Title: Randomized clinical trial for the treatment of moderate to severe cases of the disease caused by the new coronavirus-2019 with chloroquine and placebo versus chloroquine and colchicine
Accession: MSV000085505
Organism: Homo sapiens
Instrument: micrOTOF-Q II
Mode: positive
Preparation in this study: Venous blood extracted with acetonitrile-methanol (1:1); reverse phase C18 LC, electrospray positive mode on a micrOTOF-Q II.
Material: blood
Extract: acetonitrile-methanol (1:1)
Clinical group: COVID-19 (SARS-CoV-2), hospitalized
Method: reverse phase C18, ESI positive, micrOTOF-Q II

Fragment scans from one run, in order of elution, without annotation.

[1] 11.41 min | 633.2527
255.1103=2,
271.1385=4,
281.1207=1,
283.1023=1,
284.1137=4,
286.1237=2,
297.1187=1,
299.1348=28,
300.1414=5,
301.1265=1,
327.1279=1,
427.1489=4,
429.1599=3,
479.1988=1,
515.2339=1,
615.2336=1,
633.2532=100

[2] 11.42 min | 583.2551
103.0454=2,
226.0981=2,
269.1192=2,
270.1161=1,
279.1036=1,
284.0925=1,
297.1205=27,
298.1310=4,
313.1328=2,
314.2176=1,
316.1286=1,
317.1374=2,
324.9507=1,
330.1579=1,
338.8983=1,
339.1299=2,
356.2851=3,
372.8286=1,
378.7271=1,
386.1666=1,
388.1676=1,
403.8841=1,
408.2005=2,
423.2434=2,
429.1581=1,
437.3164=2,
447.1502=2,
452.7059=1,
465.2067=2,
484.9290=2,
491.2183=2,
515.4767=1,
539.3079=2,
541.9794=2,
581.1174=2,
583.2525=100

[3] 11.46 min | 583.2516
120.0727=2,
123.0793=1,
269.1186=2,
297.1197=26,
298.1132=6,
299.1344=2,
302.1214=1,
324.8206=2,
329.1481=3,
330.1785=3,
338.0897=2,
345.9227=1,
353.1700=2,
390.1676=1,
406.1761=2,
407.1652=2,
408.1643=1,
419.1784=1,
420.2021=2,
430.9018=1,
434.1685=2,
435.1737=3,
436.1812=3,
448.1998=2,
449.1802=1,
449.2807=1,
450.1806=2,
451.2162=1,
462.9854=1,
463.1741=2,
464.7567=2,
466.2401=1,
489.0060=2,
510.2171=2,
562.7884=1,
583.2524=100

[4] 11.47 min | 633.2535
120.0732=1,
255.1185=2,
256.1188=1,
265.1186=1,
267.0981=2,
269.1360=1,
271.1394=3,
272.1394=2,
280.1244=1,
282.1209=2,
284.1114=3,
285.1373=1,
295.1345=1,
297.1200=1,
297.8805=1,
299.1340=25,
300.1412=9,
301.1302=3,
309.1270=1,
316.1263=1,
317.1018=3,
326.1208=2,
335.1322=1,
367.1341=1,
384.3369=1,
427.1408=5,
429.1585=6,
430.1511=2,
479.1977=3,
480.1703=2,
553.2440=1,
582.2294=2,
597.2305=1,
598.2329=1,
599.2380=2,
633.2515=100

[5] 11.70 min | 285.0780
91.0478=8,
100.9861=4,
104.0352=1,
105.0365=4,
117.0548=10,
118.0773=1,
119.0730=1,
125.0135=6,
154.1607=1,
194.1192=3,
257.0942=4,
257.7588=1,
259.1326=3,
268.2734=4,
269.2239=3,
285.0784=100

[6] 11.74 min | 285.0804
91.0487=63,
98.9958=100,
104.0435=35,
106.0900=6,
116.0454=33,
117.0537=100,
118.0605=58,
119.0668=22,
122.9918=29,
125.0161=24,
127.0070=56,
144.0650=35,
149.9692=35,
156.0816=22,
165.0654=24,
203.0135=20,
222.1101=24,
255.0804=20,
257.0771=19,
258.8723=10,
259.0153=9

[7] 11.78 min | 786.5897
98.0500=8,
104.1027=12,
138.0513=12,
278.9161=3,
306.9732=3,
328.8880=4,
358.3194=5,
376.0743=9,
397.3008=11,
443.4532=4,
445.8133=7,
464.9261=8,
473.7656=13,
509.2251=7,
534.1791=10,
542.7546=12,
544.9909=6,
547.9331=2,
549.2863=15,
554.3203=8,
564.9829=8,
567.4079=4,
611.3414=6,
627.7093=9,
651.8137=6,
677.3591=5,
686.2226=3,
698.3039=9,
714.0118=9,
718.8577=5,
752.9501=2,
769.8556=8,
781.8066=3,
783.4229=7,
786.5891=100

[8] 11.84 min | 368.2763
68.0353=2,
105.0720=14,
123.0792=7,
269.2098=4,
279.3275=3,
304.8590=9,
308.1298=7,
309.2407=9,
329.1569=6,
335.2044=9,
347.8929=9,
353.2877=8,
363.9168=12,
365.9940=5,
366.2487=5,
368.2799=100

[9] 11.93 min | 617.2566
106.0668=7,
107.0783=6,
112.0958=6,
118.0602=6,
190.7922=7,
254.1061=6,
255.0949=6,
256.1176=7,
267.0746=6,
284.1101=9,
286.1525=7,
294.1317=6,
298.1146=6,
299.1371=80,
300.1301=20,
301.1107=26,
303.1167=9,
311.0885=6,
347.1667=7,
349.1844=6,
349.8278=7,
369.3113=7,
387.3196=19,
405.9500=7,
418.3006=7,
427.1505=8,
434.6847=7,
463.2864=6,
543.6522=6,
545.3497=9,
553.9733=6,
556.1529=6,
560.8318=8,
563.3465=10,
599.2787=6,
617.2615=100

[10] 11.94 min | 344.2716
92.9373=1,
111.0788=6,
112.0885=6,
159.9800=6,
243.0035=4,
258.0223=7,
261.1508=6,
264.9496=6,
285.2135=14,
292.0503=4,
302.0094=17,
320.9514=5,
327.1841=6,
329.1570=3,
342.0320=4,
344.2744=100

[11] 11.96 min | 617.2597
179.2319=4,
263.1339=4,
265.8009=4,
271.1540=5,
273.1336=5,
280.1077=4,
283.1178=6,
284.1989=4,
285.1151=4,
299.1382=39,
299.9198=4,
300.1233=10,
301.1238=19,
314.1091=4,
317.1332=11,
325.1537=4,
326.0907=4,
327.1127=4,
354.3552=3,
356.1797=3,
357.1437=3,
359.8304=5,
361.2671=4,
369.3086=9,
387.3296=8,
400.1569=4,
405.3469=4,
417.9828=4,
430.1494=4,
437.8308=4,
439.2206=3,
445.1475=4,
461.8884=3,
574.1633=4,
604.0915=4,
617.2593=100

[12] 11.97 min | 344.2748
76.9642=4,
91.0438=7,
97.0033=11,
111.0942=12,
116.0007=6,
157.0077=10,
158.1758=3,
214.7742=12,
258.0103=6,
275.2034=4,
285.2144=23,
286.2214=17,
287.1368=9,
300.7803=6,
302.0355=22,
304.9024=5,
309.6938=10,
325.2422=9,
327.0975=10,
327.1851=15,
342.0583=9,
344.2733=100

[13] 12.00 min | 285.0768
104.0540=3,
117.0531=5,
118.0617=3,
119.0975=3,
122.9954=2,
125.0112=2,
131.0588=2,
143.0528=3,
149.9802=4,
154.0853=1,
155.0369=2,
155.2016=1,
226.0271=2,
234.0434=3,
241.0847=3,
257.0684=5,
258.0760=3,
259.0752=5,
281.7067=1,
281.7687=1,
285.0752=100

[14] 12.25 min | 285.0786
91.0467=3,
104.0465=3,
117.0550=2,
119.0704=6,
125.0068=2,
127.0770=3,
138.9982=3,
142.0086=3,
151.0183=2,
177.0549=2,
192.0653=3,
210.7526=3,
220.8248=1,
255.0638=3,
257.0862=6,
257.9544=2,
258.1114=3,
259.0894=2,
260.0694=4,
268.2518=1,
276.0947=1,
285.0765=100

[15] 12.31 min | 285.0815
91.0490=62,
104.0411=53,
113.0087=18,
117.0506=100,
118.0746=25,
119.0641=50,
121.0716=40,
125.0047=100,
132.0438=37,
139.1137=43,
143.0546=36,
143.1348=13,
153.0595=31,
154.0464=93,
165.0699=45,
207.0922=45,
257.0874=61,
259.0713=43,
259.9762=17,
260.0981=37,
261.0328=18

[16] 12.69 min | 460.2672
91.0441=4,
92.0509=5,
95.0855=5,
103.0479=7,
105.0673=12,
107.0845=22,
108.0849=4,
111.0447=6,
117.0612=6,
119.0831=100,
130.0503=5,
135.0823=7,
259.8325=4,
281.1292=30,
288.2070=6,
331.8347=6,
344.9084=4,
415.2137=39,
416.2043=16,
458.3585=5

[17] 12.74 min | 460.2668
91.0492=12,
103.0643=8,
104.0580=15,
107.0817=93,
109.0852=10,
115.0866=5,
119.0830=100,
120.0854=8,
134.0664=4,
135.0960=13,
257.0282=5,
273.9134=8,
280.1058=8,
281.1323=41,
282.1105=8,
298.2303=9,
322.8887=7,
327.9413=5,
347.0139=5,
355.2397=9,
356.1785=6,
363.9786=6,
364.8409=8,
378.0619=5,
389.3396=6,
395.2371=8,
415.2025=83,
416.2169=13,
441.2736=8,
458.3481=5,
460.2626=5

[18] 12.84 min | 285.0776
92.0492=4,
105.0244=1,
117.0579=3,
118.0785=3,
119.0717=4,
125.0113=1,
130.1665=3,
154.0394=6,
166.0890=1,
257.0876=2,
257.2533=1,
259.0691=2,
285.0744=100

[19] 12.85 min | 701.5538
98.9812=13,
165.1259=8,
282.1663=7,
285.0592=11,
286.0921=9,
287.0732=26,
313.1566=9,
317.0091=8,
354.0799=7,
358.1907=7,
390.1383=7,
400.9516=8,
418.2244=8,
447.2398=9,
447.9225=7,
452.0874=10,
455.8659=10,
464.2861=14,
468.2419=8,
508.9122=10,
520.0513=9,
522.8212=9,
529.2582=12,
542.0640=7,
556.3164=12,
602.1141=9,
607.3041=7,
611.2153=8,
620.6956=7,
621.9960=10,
639.2370=8,
643.0690=8,
644.0314=8,
662.8349=9,
683.5473=16,
701.5505=100

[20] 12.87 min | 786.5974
125.0163=7,
273.9317=4,
288.2449=5,
300.1526=4,
308.0555=8,
332.0537=7,
360.1551=5,
367.1392=7,
396.0515=5,
403.3611=6,
411.2515=3,
415.2684=3,
438.0928=4,
449.1188=6,
522.0767=3,
535.2032=5,
544.0304=4,
555.2697=4,
560.3861=5,
561.4438=4,
568.9485=6,
570.0139=6,
606.7480=3,
614.5141=6,
627.7293=4,
661.6854=5,
668.0427=3,
669.6689=3,
681.1199=5,
682.0987=4,
689.2347=3,
698.7253=3,
707.6896=7,
768.6870=6,
771.9304=6,
786.5954=100

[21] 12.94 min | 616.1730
129.0966=5,
280.1248=4,
288.9512=4,
308.0535=5,
313.0963=4,
318.1099=4,
341.1286=4,
350.9860=5,
354.8830=5,
355.9281=6,
385.3394=4,
397.2097=3,
403.3352=5,
405.3339=4,
426.9175=4,
431.0900=4,
484.1137=3,
498.1562=43,
499.1389=21,
500.1379=4,
501.1491=15,
502.1352=6,
512.1534=5,
513.0948=4,
540.2421=4,
542.1336=4,
557.1570=29,
558.1587=8,
560.1441=9,
560.3032=4,
561.1756=3,
572.2233=4,
585.2637=4,
596.4088=4,
614.1826=9,
616.1774=100

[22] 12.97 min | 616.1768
102.0841=5,
110.0679=6,
255.0867=4,
285.1018=5,
313.1066=5,
341.1211=4,
361.8884=4,
363.1337=5,
386.1520=4,
399.7393=5,
408.7567=5,
442.0485=4,
483.2104=4,
484.1067=6,
484.2094=4,
486.0975=5,
489.1103=4,
489.9889=6,
496.1404=7,
498.1494=47,
498.2945=9,
499.1414=13,
501.1331=41,
501.9145=4,
518.7538=6,
526.1990=5,
527.2897=5,
535.0235=6,
546.1811=4,
557.1633=33,
558.1810=13,
560.1411=28,
586.2361=5,
595.2480=4,
613.4240=4,
616.1701=100

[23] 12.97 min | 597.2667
149.0834=5,
155.9662=7,
269.1329=6,
277.1657=4,
283.0978=4,
284.0486=4,
285.1376=5,
298.1275=7,
300.1613=6,
306.1595=5,
311.1369=17,
313.1500=6,
315.1367=5,
320.8627=4,
329.8989=6,
330.1231=5,
341.1675=4,
344.1605=4,
355.9179=4,
388.9983=4,
408.0910=7,
410.2026=4,
416.8568=9,
418.3929=4,
419.1883=5,
422.1619=4,
423.8307=5,
441.2220=4,
477.2228=4,
511.0612=4,
514.8718=4,
523.2668=5,
562.2875=4,
570.6794=4,
586.2511=5,
597.2672=100

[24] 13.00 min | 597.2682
275.9610=4,
279.1032=5,
283.1286=5,
284.1149=4,
293.3528=4,
297.1062=12,
299.1344=5,
302.1560=6,
303.1098=5,
310.8807=6,
311.1421=15,
314.1407=6,
330.2733=5,
367.1509=4,
367.8674=4,
385.3181=4,
395.2874=5,
396.8744=5,
413.0669=4,
413.2083=4,
436.1914=7,
436.9105=4,
440.8192=4,
449.2341=5,
463.2062=5,
463.9053=6,
475.1768=4,
489.9161=7,
495.1509=5,
497.7696=7,
511.9433=4,
512.8409=4,
521.2254=5,
523.2178=5,
551.8134=5,
597.2659=100

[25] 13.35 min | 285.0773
104.0446=2,
117.0535=1,
118.0667=4,
123.9681=2,
125.0143=3,
127.0051=3,
155.0917=3,
256.0735=6,
256.9230=2,
257.0732=3,
258.0749=3,
259.0680=3,
285.0761=100

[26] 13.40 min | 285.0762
91.0499=4,
107.0805=2,
117.0489=7,
125.0087=5,
154.0320=2,
155.0466=2,
165.0903=2,
241.0121=2,
256.0839=3,
257.0722=3,
259.0686=3,
271.0554=1,
280.0500=2,
285.0728=100

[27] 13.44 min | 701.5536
86.0865=4,
104.0999=4,
110.0636=4,
124.9903=17,
131.0910=5,
184.0685=25,
278.1289=5,
299.3750=4,
313.9690=4,
318.1237=4,
344.1667=6,
362.9358=4,
378.9048=6,
383.9593=5,
402.8318=7,
422.7865=5,
434.2664=5,
444.8085=5,
462.9571=4,
483.8056=5,
505.1908=4,
513.8960=6,
526.7648=6,
532.7721=5,
545.9402=5,
570.7977=4,
588.1482=6,
589.3225=4,
608.6234=4,
608.9649=5,
611.0071=4,
620.0664=4,
668.0710=5,
679.2820=6,
683.5699=5,
701.5507=100

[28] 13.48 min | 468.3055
104.1056=100,
104.9284=13,
124.9915=23,
184.0963=17,
263.0422=10,
266.1319=25,
283.7688=13,
283.8669=14,
285.1950=26,
288.1582=21,
289.0260=24,
293.8814=12,
294.1090=8,
324.2746=18,
329.2549=26,
356.2067=19,
364.1066=26,
368.0348=18,
387.0937=13,
387.1877=31,
388.0149=24,
389.0259=8,
389.1870=19,
392.6684=9,
394.0712=16,
394.9109=19,
396.9629=30,
410.2190=26,
413.7683=13,
422.2053=14,
423.3715=25,
443.8788=10,
449.1743=28,
450.3041=33,
451.3082=30,
465.3413=20

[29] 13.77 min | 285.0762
91.0459=3,
97.0648=1,
117.0496=3,
118.0692=4,
119.0702=6,
125.0140=8,
126.0117=4,
127.0339=3,
143.0763=2,
150.0130=2,
154.0542=2,
177.0150=2,
182.0449=1,
194.1071=2,
259.0646=2,
285.0751=100

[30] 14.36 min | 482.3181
104.1054=38,
109.0972=9,
121.0227=12,
122.0717=3,
125.0011=11,
258.1161=9,
277.2149=7,
287.8503=8,
302.8375=3,
311.8940=9,
321.8914=9,
323.9483=2,
337.8781=12,
349.0086=8,
353.9218=7,
359.0340=11,
363.1271=5,
366.8740=11,
367.0520=8,
372.9441=13,
412.2842=3,
416.4232=12,
429.3212=11,
446.0310=7,
451.3466=9,
462.9769=5,
464.3197=35,
465.2986=6,
467.0453=4,
480.1907=8,
482.3165=100

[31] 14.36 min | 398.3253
105.0642=14,
119.0807=8,
156.0966=6,
255.1111=6,
277.8905=7,
296.9225=11,
298.2070=11,
316.1218=2,
316.9407=8,
317.1632=2,
339.0797=3,
339.3478=13,
339.9245=7,
367.9319=6,
382.1784=2,
383.4322=3,
383.9241=3,
398.3198=100

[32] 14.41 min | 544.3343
74.0717=7,
98.9789=8,
104.0977=9,
105.0690=8,
115.0557=7,
124.9959=33,
279.9106=10,
287.8506=5,
355.2440=8,
361.2675=6,
365.9072=9,
377.9377=9,
383.1567=13,
403.1632=7,
412.2867=8,
413.9607=12,
414.2688=6,
415.8556=9,
417.2994=5,
418.3992=4,
427.0236=5,
431.9258=7,
432.3202=10,
456.9583=5,
472.7658=10,
482.1991=6,
483.2409=14,
484.2463=9,
506.2581=9,
511.2321=9,
512.2717=8,
514.8384=8,
526.3545=19,
541.3268=7,
542.3214=8,
544.3317=100

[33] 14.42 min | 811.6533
184.0819=100,
282.9099=47,
367.2057=44,
370.1085=53,
389.8966=60,
415.8248=58,
452.0552=52,
456.2559=56,
467.9011=29,
471.1624=61,
507.1294=48,
522.9872=27,
525.3569=37,
538.1102=47,
555.2924=45,
561.0580=50,
588.0577=58,
590.2648=29,
614.2831=58,
624.2870=50,
649.0592=53,
656.8407=66,
658.6586=63,
662.6422=37,
663.2328=56,
682.0377=69,
683.1475=68,
699.1602=48,
699.6792=29,
699.9156=55,
701.3751=52,
772.8069=52,
795.4322=44,
796.4891=34,
807.8344=39,
811.6414=63

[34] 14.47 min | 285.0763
93.0534=4,
98.9961=3,
104.0424=6,
118.0749=3,
119.0722=4,
125.0263=1,
193.0914=3,
221.1013=2,
241.0442=2,
255.1129=3,
259.0713=2,
283.0366=1,
285.0753=100

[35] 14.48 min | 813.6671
276.0217=24,
280.2266=37,
283.9909=42,
306.1697=51,
319.0060=63,
325.6866=21,
331.1404=39,
392.2434=18,
397.2410=50,
400.2982=47,
409.1633=59,
415.8065=22,
426.7534=46,
431.1636=14,
443.1691=29,
447.3408=32,
494.0908=30,
504.8158=54,
519.1334=39,
534.2232=63,
566.2441=47,
582.8838=24,
598.6547=70,
606.9008=58,
620.7400=70,
663.1586=67,
664.0439=21,
667.1232=33,
687.7999=66,
697.1777=36,
708.7208=43,
714.0252=42,
716.7785=38,
738.6342=25,
786.9836=32,
813.6666=100

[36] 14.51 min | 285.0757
100.9959=3,
103.0215=2,
105.0271=3,
109.1375=1,
113.0012=3,
117.0519=5,
118.0642=6,
122.9906=2,
125.0123=7,
126.0054=3,
138.0048=1,
152.0218=3,
154.0319=3,
163.9989=3,
179.0464=4,
193.0831=3,
206.2185=2,
256.0562=3,
257.0725=4,
258.0752=1,
259.0735=2,
268.0388=2,
285.0745=100

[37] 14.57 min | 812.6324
104.1220=13,
292.1046=67,
295.2368=13,
355.9107=81,
371.1533=70,
375.7746=30,
463.8975=30,
491.0817=54,
492.1170=35,
493.2368=56,
517.0497=74,
519.1318=54,
535.1757=67,
552.4227=67,
577.9886=59,
591.0103=46,
603.5128=48,
603.9250=35,
628.5323=35,
641.0447=44,
667.3443=24,
677.8270=46,
680.9347=67,
690.3312=39,
696.4758=70,
699.1221=33,
752.1226=54,
764.2765=30,
766.9354=41,
772.1017=67,
781.1332=19,
786.0045=24,
800.0956=100,
808.3285=57

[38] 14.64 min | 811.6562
98.9747=85,
104.1000=52,
184.0628=89,
285.0617=43,
306.2191=41,
330.1566=52,
340.2420=43,
382.9270=43,
404.8449=36,
445.0902=36,
490.9673=48,
496.0960=44,
511.1399=40,
530.2858=35,
531.9268=51,
542.3174=100,
555.1742=44,
580.2400=69,
582.2430=37,
610.1309=37,
611.1222=40,
640.0504=43,
659.8599=37,
672.8894=39,
678.2266=47,
693.3678=32,
698.1470=45,
716.3312=32,
723.5077=36,
730.1143=33,
742.3130=33,
770.9233=43,
777.1104=39,
801.2374=43,
809.4106=36,
811.6676=71

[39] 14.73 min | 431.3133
97.0559=11,
103.0499=4,
107.0728=8,
109.0950=7,
174.1490=6,
265.9193=5,
267.0632=4,
269.1770=8,
277.1909=6,
285.2570=5,
297.2586=6,
317.2390=6,
318.0856=9,
321.1955=5,
339.2574=12,
354.8835=8,
355.2703=7,
367.1269=4,
367.2950=28,
371.1588=12,
377.2691=6,
379.3067=5,
385.2932=5,
389.1534=6,
395.2886=100,
399.1257=5,
413.2993=14,
413.4336=5,
414.2854=4,
415.3036=4,
431.3110=44

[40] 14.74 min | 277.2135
109.0441=26,
120.9395=43,
121.0174=91,
133.0852=48,
149.0576=100
